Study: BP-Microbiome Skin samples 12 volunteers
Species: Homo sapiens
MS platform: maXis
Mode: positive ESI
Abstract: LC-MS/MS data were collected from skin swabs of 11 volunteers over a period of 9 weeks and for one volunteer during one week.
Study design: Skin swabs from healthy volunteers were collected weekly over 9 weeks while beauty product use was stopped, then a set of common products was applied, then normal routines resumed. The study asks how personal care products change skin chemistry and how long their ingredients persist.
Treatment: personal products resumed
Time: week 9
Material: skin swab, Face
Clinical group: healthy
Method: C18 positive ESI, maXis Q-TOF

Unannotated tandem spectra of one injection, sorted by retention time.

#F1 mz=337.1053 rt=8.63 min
(337.1050,100)
(335.1909,41)
(321.3181,52)
(319.3008,35)
(316.8934,11)
(296.2901,21)
(270.0115,32)
(267.1934,42)
(252.8704,33)
(210.2319,36)
(208.8047,4)
(195.0914,14)
(170.1595,39)
(149.1276,38)
(149.0572,47)
(139.1552,40)

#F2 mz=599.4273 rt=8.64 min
(599.4352,100)
(597.3395,45)
(597.2327,43)
(596.4702,42)
(589.9532,42)
(583.4960,41)
(583.4447,54)
(582.5146,44)
(581.4666,37)
(579.2828,52)
(564.5786,46)
(532.3976,41)
(531.7556,42)
(508.7010,38)
(506.5779,53)
(498.8759,57)
(353.3365,56)
(340.2799,58)
(330.7799,41)
(261.7107,56)
(243.2169,46)
(233.1636,46)
(229.1168,44)
(210.0504,62)
(158.9635,63)
(148.1025,65)
(134.0922,60)
(76.0779,56)

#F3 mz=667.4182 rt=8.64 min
(665.4484,73)
(633.2435,66)
(621.6365,52)
(602.7935,49)
(601.4423,45)
(599.4260,100)
(589.3932,45)
(553.1450,54)
(471.3213,46)
(383.7691,55)
(353.2954,68)
(334.1617,48)
(299.2574,57)
(286.1640,47)
(274.1332,58)
(217.1626,51)
(207.1019,54)
(200.9489,68)
(175.1485,57)
(162.9330,47)
(155.0726,71)
(143.1084,46)
(140.0689,66)
(135.1163,65)
(127.1452,47)
(121.0993,77)
(117.0882,75)
(105.0706,49)

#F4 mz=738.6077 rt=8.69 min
(738.6000,83)
(735.6688,38)
(735.5015,26)
(733.6698,27)
(721.5984,26)
(721.3323,27)
(705.5466,34)
(694.5696,25)
(661.5617,31)
(559.3664,24)
(538.0081,26)
(466.8692,24)
(433.3831,27)
(383.8664,25)
(365.1367,34)
(352.8246,29)
(347.8907,36)
(313.1463,28)
(290.2396,25)
(289.2390,28)
(265.1501,28)
(253.2230,40)
(249.1555,27)
(217.1771,26)
(208.8851,33)
(145.1241,100)
(133.0789,34)
(108.0853,32)

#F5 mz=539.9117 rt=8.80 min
(537.3727,46)
(527.9993,56)
(526.6617,54)
(521.7644,55)
(515.3544,46)
(472.7687,46)
(410.3493,50)
(365.2816,45)
(334.8929,47)
(325.8097,55)
(302.8310,47)
(267.2717,51)
(267.1872,49)
(249.2032,48)
(232.1942,45)
(214.1501,46)
(206.9477,62)
(205.9223,51)
(201.1070,47)
(193.1196,51)
(185.1345,74)
(175.0224,50)
(147.0039,45)
(133.0837,100)
(121.1060,50)
(117.0911,96)
(115.1348,51)
(115.1088,46)

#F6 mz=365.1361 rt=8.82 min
(365.1366,100)
(347.3240,26)
(338.3394,11)
(324.3687,24)
(323.6709,26)
(321.8959,16)
(320.8588,15)
(320.8196,11)
(295.0870,10)
(264.9853,9)
(254.8772,9)
(252.8785,34)
(226.9615,27)
(223.2126,13)
(199.0262,16)
(198.8663,12)
(195.2331,7)
(184.8910,18)
(161.0129,21)
(158.9611,21)
(90.9814,21)

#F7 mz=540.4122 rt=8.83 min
(540.4077,33)
(538.4380,90)
(495.8616,34)
(495.3217,43)
(471.3259,33)
(421.3510,36)
(402.9012,33)
(378.3792,30)
(357.1434,37)
(343.1207,33)
(316.8689,30)
(277.1765,45)
(250.2552,35)
(226.9452,39)
(206.9112,53)
(202.1881,36)
(200.9519,34)
(199.1748,39)
(185.8898,42)
(184.8856,47)
(177.1194,47)
(173.1557,100)
(164.1127,43)
(160.1161,50)
(132.9897,36)
(128.0750,31)
(115.1113,88)
(113.0221,54)

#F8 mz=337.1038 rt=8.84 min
(337.1067,100)
(335.2237,22)
(323.0309,2)
(320.2891,14)
(319.3470,18)
(292.0283,18)
(280.0332,15)
(276.8818,21)
(246.1181,17)
(237.2244,14)
(208.9168,15)
(190.8992,15)
(184.1726,22)

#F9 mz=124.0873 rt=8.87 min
(124.0875,100)
(116.0345,1)

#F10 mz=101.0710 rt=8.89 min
(101.1008,8)
(101.0708,100)

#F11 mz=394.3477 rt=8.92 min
(394.3484,100)
(375.3074,18)
(331.3227,28)
(327.0846,12)
(324.2613,19)
(322.2577,26)
(309.2401,16)
(262.8731,7)
(256.9666,23)
(233.7864,21)
(226.9675,21)
(226.9466,26)
(224.8730,24)
(206.0649,8)
(204.0949,24)
(168.0399,18)
(135.9333,18)

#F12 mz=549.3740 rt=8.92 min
(549.3741,100)
(547.4078,25)
(538.9035,19)
(538.0040,20)
(505.8090,20)
(483.3914,21)
(385.2155,21)
(340.2875,19)
(314.2785,28)
(313.2735,22)
(301.2209,33)
(298.3477,20)
(297.3349,20)
(293.1778,29)
(282.2733,22)
(274.8777,24)
(267.2553,21)
(266.1093,20)
(244.1667,27)
(243.1706,21)
(239.1236,24)
(228.8853,23)
(218.9269,29)
(181.1529,19)
(173.0763,22)
(125.0958,30)
(115.9724,24)
(99.1157,21)

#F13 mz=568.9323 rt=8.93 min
(553.4995,70)
(552.4911,63)
(539.4941,55)
(536.9927,81)
(535.9952,71)
(428.2628,56)
(415.6939,49)
(329.2451,58)
(311.2708,56)
(298.2678,99)
(290.2442,47)
(289.2349,85)
(283.2693,47)
(281.2727,51)
(280.2587,68)
(273.1664,48)
(243.1736,55)
(241.1968,47)
(235.1653,53)
(233.1758,51)
(214.1706,50)
(177.1166,47)
(173.1555,93)
(154.0223,50)
(117.0914,100)
(115.1120,98)
(114.9023,68)
(76.0832,58)

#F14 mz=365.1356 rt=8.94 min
(365.1377,100)
(325.0563,32)
(320.8658,38)
(320.0864,14)
(296.8653,22)
(296.0952,44)
(273.0810,5)
(252.8784,21)
(231.0497,27)
(226.9435,28)
(212.9124,5)
(186.8776,32)
(182.9068,27)
(161.9955,26)
(158.9710,31)
(149.0208,35)
(142.9777,56)
(124.1238,36)
(109.1045,56)
(107.9675,31)
(90.9776,33)

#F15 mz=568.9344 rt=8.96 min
(566.8864,38)
(552.5070,66)
(536.9808,36)
(522.7545,32)
(417.3412,37)
(407.3024,55)
(372.2482,33)
(356.7828,36)
(327.3004,35)
(314.2675,35)
(297.2457,69)
(293.1710,32)
(280.2729,40)
(269.7157,46)
(251.1806,36)
(241.2000,77)
(233.1759,34)
(214.1791,32)
(193.1444,33)
(173.1525,81)
(171.0424,37)
(117.9611,35)
(117.0924,59)
(115.1268,38)
(115.1106,48)
(107.9676,34)
(101.0967,100)
(81.0713,34)

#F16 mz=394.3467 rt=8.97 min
(394.3516,100)
(367.2369,27)
(348.3175,13)
(347.3203,25)
(329.8877,18)
(324.2646,23)
(323.2609,25)
(322.2719,29)
(320.8090,41)
(282.8246,18)
(274.9074,22)
(246.8860,23)
(242.8452,26)
(226.9484,47)
(224.2623,4)
(188.9077,33)
(172.1152,22)
(158.9611,32)
(149.0237,28)
(145.1011,25)
(140.8983,25)
(90.9776,32)

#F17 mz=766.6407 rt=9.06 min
(766.6319,100)
(636.7507,40)
(592.5834,35)
(572.6519,41)
(459.4003,34)
(446.7110,34)
(398.3693,36)
(385.7542,36)
(385.0830,37)
(379.1105,37)
(369.7785,37)
(352.1943,39)
(344.7687,39)
(338.1274,36)
(310.2722,45)
(303.9875,34)
(294.9471,36)
(286.8137,39)
(270.2503,34)
(255.2345,85)
(241.2155,44)
(233.1699,39)
(227.1969,44)
(218.9152,33)
(215.1520,39)
(201.1492,36)
(169.1964,46)
(101.0707,47)

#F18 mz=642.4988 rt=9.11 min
(640.9410,59)
(640.4429,100)
(612.6638,46)
(518.9029,57)
(507.3661,51)
(504.3705,49)
(437.7606,51)
(402.2312,99)
(326.7755,50)
(295.2681,48)
(284.8173,51)
(284.1803,44)
(276.1746,43)
(272.1898,46)
(259.1765,61)
(240.1576,64)
(233.1789,55)
(233.0211,51)
(226.1148,43)
(186.1203,55)
(175.1392,75)
(173.1203,46)
(172.0110,46)
(149.0840,75)
(133.0860,47)
(117.0905,54)
(115.1283,44)
(101.0627,47)

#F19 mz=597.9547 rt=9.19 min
(594.9125,26)
(543.3793,26)
(375.0067,27)
(365.2835,23)
(327.7533,30)
(295.0901,26)
(292.2320,28)
(289.2355,29)
(270.8156,24)
(270.2434,24)
(268.3058,30)
(262.2254,24)
(258.8947,23)
(249.1994,24)
(241.2028,35)
(233.1817,30)
(232.1858,32)
(231.2005,26)
(226.9557,24)
(173.1532,61)
(173.1232,25)
(125.1335,24)
(118.0949,25)
(117.0913,59)
(116.1136,42)
(115.1113,100)
(115.0741,32)
(99.0345,32)

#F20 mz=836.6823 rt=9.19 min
(836.6815,80)
(835.1704,32)
(835.0785,30)
(833.5953,36)
(809.0093,27)
(747.3993,27)
(666.4947,29)
(542.3742,34)
(475.1743,34)
(454.3433,27)
(448.7083,30)
(430.6808,34)
(414.3329,31)
(363.2398,33)
(297.2866,26)
(283.2524,28)
(281.2503,100)
(279.8268,27)
(269.2509,26)
(253.2189,55)
(226.9463,30)
(222.1297,25)
(185.8842,25)
(175.1326,28)
(173.1154,30)
(129.0914,32)
(117.0899,26)
(107.1119,43)

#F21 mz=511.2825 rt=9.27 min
(511.2800,22)
(493.4114,31)
(491.8117,31)
(381.3347,24)
(374.8025,30)
(344.8161,25)
(342.8513,39)
(315.2991,27)
(290.1422,28)
(270.2389,29)
(267.2289,24)
(262.8018,32)
(262.2574,31)
(257.9230,22)
(248.7476,30)
(228.2297,22)
(226.9492,31)
(224.9292,26)
(221.1365,26)
(215.9045,24)
(203.0649,22)
(196.9922,33)
(185.9464,21)
(171.1618,24)
(160.9495,21)
(158.9608,30)
(142.9392,100)
(114.0896,26)

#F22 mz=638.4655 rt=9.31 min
(636.4772,34)
(636.0213,24)
(635.4788,46)
(630.4744,41)
(629.9418,31)
(629.4508,26)
(627.9708,31)
(626.9873,21)
(356.8093,26)
(337.2836,23)
(330.2404,20)
(301.2197,30)
(299.7427,38)
(289.2428,55)
(269.7205,78)
(234.1879,21)
(233.1770,27)
(232.1901,43)
(231.1922,19)
(214.1556,34)
(184.8884,21)
(174.1582,21)
(173.1530,100)
(118.0950,20)
(117.0906,31)
(116.1145,34)
(115.1111,93)
(101.0927,29)

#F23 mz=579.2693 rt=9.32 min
(579.2614,25)
(577.4586,53)
(576.4965,46)
(545.3373,18)
(537.5477,19)
(461.3069,25)
(456.3164,18)
(441.3074,18)
(402.7537,22)
(398.7701,20)
(380.3385,24)
(369.3505,19)
(346.7871,21)
(344.7798,18)
(306.8954,21)
(298.2715,38)
(277.1865,18)
(188.9051,22)
(182.9321,22)
(179.1278,22)
(177.1115,22)
(176.0786,20)
(166.8618,19)
(164.9216,100)
(144.9432,27)
(142.9425,19)
(124.0818,21)
(107.0895,26)

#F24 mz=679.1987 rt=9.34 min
(676.5768,22)
(676.4631,23)
(632.7338,31)
(615.2596,31)
(603.4042,28)
(552.3649,23)
(511.2853,61)
(480.3803,24)
(452.8493,23)
(442.8831,23)
(411.3162,25)
(404.8228,24)
(369.3504,33)
(337.1046,24)
(312.8477,29)
(310.7030,32)
(283.2594,23)
(282.8547,23)
(271.1301,32)
(270.9599,31)
(255.2307,100)
(233.1729,23)
(233.1182,24)
(177.1617,25)
(160.9513,33)
(142.9588,24)
(142.9382,89)
(113.1341,28)

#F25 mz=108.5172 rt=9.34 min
(108.5188,100)

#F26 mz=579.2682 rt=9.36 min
(579.2725,15)
(577.4988,17)
(576.4951,20)
(509.8133,11)
(467.3750,11)
(352.3207,13)
(327.3072,11)
(324.2889,13)
(317.8814,12)
(313.3142,10)
(270.2480,12)
(255.2621,13)
(227.1290,16)
(223.1679,10)
(216.8316,11)
(212.9239,13)
(210.9261,33)
(179.1462,13)
(166.9165,15)
(165.9179,10)
(164.9449,16)
(164.9213,100)
(160.9496,13)
(142.9373,20)
(133.0858,13)
(117.0925,13)
(109.0982,13)
(80.9478,11)

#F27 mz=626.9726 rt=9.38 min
(599.4156,44)
(562.4474,42)
(512.3658,50)
(479.2562,49)
(463.3680,43)
(421.3790,42)
(362.8913,40)
(301.2171,58)
(299.7250,51)
(299.2434,45)
(291.2133,68)
(281.2018,42)
(269.7207,50)
(265.1468,39)
(250.1983,45)
(243.1735,65)
(233.1703,76)
(231.1976,47)
(215.9338,52)
(192.1343,50)
(191.1684,54)
(185.1342,39)
(184.8854,43)
(173.1556,65)
(158.9634,39)
(117.0903,69)
(115.1111,100)
(85.0991,40)

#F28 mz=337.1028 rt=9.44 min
(337.1061,100)
(321.2117,21)
(319.2889,21)
(274.1896,19)
(240.2502,19)
(226.9467,28)
(220.9584,16)
(219.8693,27)
(218.1806,3)
(213.2029,17)
(202.8644,25)
(190.9022,24)
(135.0019,37)
(128.1290,26)

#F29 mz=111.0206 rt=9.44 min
(111.0177,80)
(109.0166,80)
(106.0121,81)
(98.0006,100)
(93.0408,54)
(88.0027,86)

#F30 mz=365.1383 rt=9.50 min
(365.1390,100)
(363.2211,23)
(324.9057,24)
(320.8622,30)
(298.8586,23)
(296.8995,30)
(252.8806,43)
(249.0803,25)
(238.9052,40)
(226.9549,45)
(202.9037,27)
(200.8813,26)
(184.8866,52)
(161.0203,31)
(158.9836,25)
(153.0616,42)
(153.0198,31)
(151.0956,45)
(143.9754,26)
(141.0210,30)
(90.9776,37)

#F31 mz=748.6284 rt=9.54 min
(748.6302,66)
(746.8387,43)
(692.7885,38)
(598.4420,36)
(539.7286,39)
(529.4377,33)
(486.2791,37)
(352.9100,53)
(282.2491,55)
(281.2451,100)
(274.9265,35)
(268.8169,39)
(267.2279,39)
(253.2140,43)
(243.1762,45)
(242.2626,43)
(236.1261,37)
(233.1966,38)
(217.0802,35)
(184.8906,41)
(176.9576,45)
(175.9568,47)
(169.1985,39)
(165.1606,35)
(151.1148,43)
(141.1648,33)
(117.1203,40)
(111.0859,49)

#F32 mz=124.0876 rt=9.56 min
(124.0878,100)
(83.0611,16)

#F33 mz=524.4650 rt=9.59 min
(524.4658,12)
(522.5945,10)
(491.4008,11)
(458.7486,10)
(420.7800,9)
(388.8543,9)
(381.3287,10)
(380.9745,9)
(357.1473,13)
(356.0361,12)
(355.1364,10)
(324.2971,9)
(298.2715,11)
(295.0974,12)
(288.2540,15)
(272.2573,9)
(271.2428,10)
(270.2419,100)
(258.9078,11)
(252.8729,12)
(237.2368,12)
(227.2066,12)
(190.9032,10)
(184.8899,15)
(165.0844,9)
(158.9661,9)
(106.0879,12)
(80.9479,9)

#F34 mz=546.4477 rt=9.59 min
(546.4489,33)
(544.4034,30)
(543.5700,29)
(543.3957,30)
(540.3860,27)
(510.9592,30)
(424.6628,27)
(410.9576,32)
(385.3093,28)
(342.7762,47)
(329.9455,26)
(298.8691,27)
(272.9991,29)
(272.2475,32)
(271.2597,36)
(271.2381,28)
(270.2415,100)
(238.2177,32)
(233.1820,26)
(226.9598,36)
(214.1501,43)
(208.8940,51)
(183.8761,33)
(176.1340,38)
(158.9110,33)
(140.0690,40)
(107.9676,27)
(101.0687,29)

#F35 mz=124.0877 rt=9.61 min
(124.0859,100)
(106.0612,6)

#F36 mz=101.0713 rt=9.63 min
(101.0706,100)

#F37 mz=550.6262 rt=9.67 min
(550.6266,100)
(539.5031,18)
(537.0019,19)
(535.4705,20)
(534.4957,18)
(532.4571,16)
(527.9940,23)
(403.1403,21)
(394.7703,17)
(389.9389,21)
(385.7538,20)
(348.8777,16)
(342.7817,20)
(340.7751,16)
(312.9529,23)
(300.8792,20)
(298.3477,20)
(286.8167,20)
(270.2336,16)
(252.9826,19)
(241.2183,20)
(226.9494,20)
(217.9953,19)
(193.1912,21)
(182.9095,23)
(174.1658,20)
(117.9610,25)
(107.9654,19)

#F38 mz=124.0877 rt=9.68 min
(124.0875,100)
(84.9451,6)

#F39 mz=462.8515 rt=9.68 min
(461.2766,37)
(460.1629,18)
(443.1799,25)
(441.7874,14)
(416.7036,33)
(395.0075,25)
(378.8780,18)
(352.8994,38)
(327.2570,18)
(327.2103,15)
(302.2567,38)
(296.8618,23)
(294.9469,25)
(271.2608,23)
(259.1251,34)
(254.0557,23)
(227.9628,42)
(227.0932,18)
(226.9528,100)
(216.9195,20)
(184.8868,43)
(183.2134,24)
(158.9682,37)
(133.1432,11)
(127.1452,38)
(99.1137,42)
(97.0994,33)
(90.9759,33)

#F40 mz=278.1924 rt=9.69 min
(278.1957,100)
(251.9120,33)
(234.1396,31)
(233.1241,37)
(232.0812,23)
(218.1098,37)
(209.9093,14)
(208.8967,14)
(207.1162,27)
(203.0907,35)
(192.0849,42)
(111.1175,36)
(106.0755,33)
(90.9776,31)

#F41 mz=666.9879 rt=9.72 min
(666.9845,99)
(665.2830,40)
(665.0482,47)
(665.0044,44)
(664.5037,95)
(663.4702,49)
(398.9680,41)
(389.1619,53)
(365.2848,39)
(342.7963,45)
(326.8793,44)
(309.1523,41)
(299.7423,50)
(298.7390,45)
(290.2203,38)
(289.2458,47)
(272.7038,44)
(272.1979,42)
(269.7175,46)
(243.1827,62)
(241.1904,38)
(233.1901,54)
(174.1542,64)
(173.1548,100)
(115.1142,86)
(114.1342,42)
(101.0966,41)
(97.0641,38)

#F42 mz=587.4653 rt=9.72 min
(587.4621,100)
(585.6154,22)
(585.4377,47)
(585.3315,31)
(584.4321,25)
(539.4152,23)
(519.4111,31)
(494.4808,27)
(460.3332,22)
(450.8289,19)
(435.3303,20)
(420.8120,19)
(352.8096,21)
(299.2400,20)
(290.1492,23)
(269.2476,22)
(255.2313,31)
(242.2289,31)
(233.1786,22)
(228.9813,20)
(214.1788,23)
(205.1012,22)
(199.0764,23)
(195.1523,23)
(190.8982,21)
(170.8681,19)
(121.1058,32)
(89.0613,35)

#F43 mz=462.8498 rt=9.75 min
(461.2807,20)
(449.3318,24)
(447.3808,22)
(445.2033,23)
(429.3040,29)
(421.3608,23)
(352.7985,17)
(330.8376,37)
(330.0860,18)
(296.8665,25)
(295.9342,29)
(290.9116,22)
(286.8335,14)
(277.9478,16)
(268.9626,20)
(250.8623,17)
(228.8821,24)
(227.9477,22)
(226.9973,27)
(226.9515,57)
(199.0961,16)
(190.9074,25)
(184.2130,22)
(177.0927,27)
(158.9653,100)
(113.1383,22)
(99.1215,26)
(90.9768,36)

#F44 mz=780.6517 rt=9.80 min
(780.6580,35)
(777.5226,25)
(698.5046,20)
(613.8940,24)
(608.9196,23)
(587.0164,22)
(568.6576,29)
(555.8506,24)
(497.7887,20)
(463.3538,21)
(417.8122,21)
(417.4668,21)
(386.2147,21)
(329.2487,25)
(315.1548,23)
(295.2200,21)
(295.1244,20)
(283.2552,23)
(269.2498,49)
(261.1064,25)
(256.1608,26)
(255.2337,100)
(227.1997,52)
(226.9525,40)
(175.1327,23)
(161.0203,23)
(133.0836,54)
(113.1362,24)

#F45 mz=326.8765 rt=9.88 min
(325.1781,12)
(325.1387,18)
(307.8326,12)
(282.8177,18)
(268.9640,12)
(249.8810,19)
(237.1050,13)
(208.9110,18)
(191.1492,12)
(190.9239,8)
(190.8937,20)
(158.9629,65)
(120.9878,20)
(91.9796,21)
(90.9763,100)

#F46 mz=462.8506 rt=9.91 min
(330.9242,16)
(305.0345,31)
(296.8776,31)
(294.9350,31)
(282.8275,26)
(265.1905,28)
(256.9855,40)
(227.9475,11)
(226.9516,100)
(185.8841,24)
(184.8961,30)
(158.9678,26)
(90.9770,61)
(80.9459,29)

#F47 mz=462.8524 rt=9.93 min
(374.3562,36)
(345.3589,36)
(327.2855,7)
(326.9031,26)
(265.1823,31)
(258.9393,25)
(244.8378,22)
(241.0545,33)
(226.9517,100)
(200.9544,46)
(191.9001,35)
(184.8907,25)
(183.2052,38)
(158.9648,21)
(99.1175,32)
(90.9908,31)
(82.9905,38)

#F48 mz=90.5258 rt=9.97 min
(88.1201,3)
(88.0995,3)
(88.0233,100)
(87.8758,6)
(79.0179,20)

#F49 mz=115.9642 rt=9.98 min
(115.9628,100)
(74.9343,31)
